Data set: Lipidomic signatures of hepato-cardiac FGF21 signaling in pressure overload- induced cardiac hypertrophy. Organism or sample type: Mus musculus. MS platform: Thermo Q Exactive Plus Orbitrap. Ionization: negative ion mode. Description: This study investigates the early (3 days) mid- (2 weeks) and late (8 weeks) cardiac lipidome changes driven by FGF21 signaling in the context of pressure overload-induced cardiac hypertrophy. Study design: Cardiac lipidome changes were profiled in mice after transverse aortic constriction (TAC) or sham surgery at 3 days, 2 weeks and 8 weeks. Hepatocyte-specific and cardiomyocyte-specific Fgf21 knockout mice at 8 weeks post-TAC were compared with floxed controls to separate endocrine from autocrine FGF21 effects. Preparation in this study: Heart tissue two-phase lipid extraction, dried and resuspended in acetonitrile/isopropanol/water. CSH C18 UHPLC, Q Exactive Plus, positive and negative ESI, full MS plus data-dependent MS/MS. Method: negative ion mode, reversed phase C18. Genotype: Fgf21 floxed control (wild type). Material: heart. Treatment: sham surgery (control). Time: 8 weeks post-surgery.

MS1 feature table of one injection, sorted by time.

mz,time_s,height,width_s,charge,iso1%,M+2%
245.895,90,3.4e5,14,-,-,-
170.832,90,1.3e5,14,-,-,-
180.859,90,1.0e5,14,-,-,-
718.241,91,2.9e5,5,1,34,57
716.244,91,2.6e5,4,1,35,-
453.290,91,1.9e5,3,-,-,-
466.294,91,1.4e5,5,-,-,-
325.276,91,1.1e5,10,-,-,-
462.300,92,4.9e5,4,1,27,-
596.246,92,4.0e5,4,1,29,88
265.148,92,2.4e5,13,1,15,-
285.244,92,1.3e5,13,-,-,-
600.239,92,1.1e5,4,-,-,-
320.902,92,7.3e4,6,-,-,-
312.255,93,4.2e5,4,1,23,-
341.270,93,2.3e5,5,-,-,-
497.316,93,1.2e5,4,-,-,-
613.396,93,7.1e4,4,-,-,-
419.212,93,6.6e4,5,-,-,-
302.865,93,6.2e4,13,-,-,-
484.955,93,6.1e4,20,-,-,-
240.825,94,4.4e5,14,-,-,-
358.297,94,4.1e5,4,-,-,-
258.901,94,2.8e5,14,-,-,-
243.906,94,2.8e5,13,-,-,-
248.826,94,2.7e5,14,-,-,-
333.857,94,2.6e5,13,-,-,-
334.856,94,2.5e5,13,-,-,-
198.864,94,2.4e5,13,-,-,-
332.856,94,1.5e5,12,-,-,-
274.896,94,1.1e5,13,-,-,-
457.318,94,1.0e5,6,-,-,-
207.878,94,9.9e4,12,-,-,-
243.824,94,4.9e5,14,-,-,-
201.858,94,4.8e5,14,-,-,-
245.824,94,3.1e5,14,-,-,-
242.823,94,3.0e5,14,-,-,-
330.858,94,2.1e5,13,-,-,-
338.858,94,1.6e5,12,-,-,-
585.365,94,1.0e5,6,-,-,-
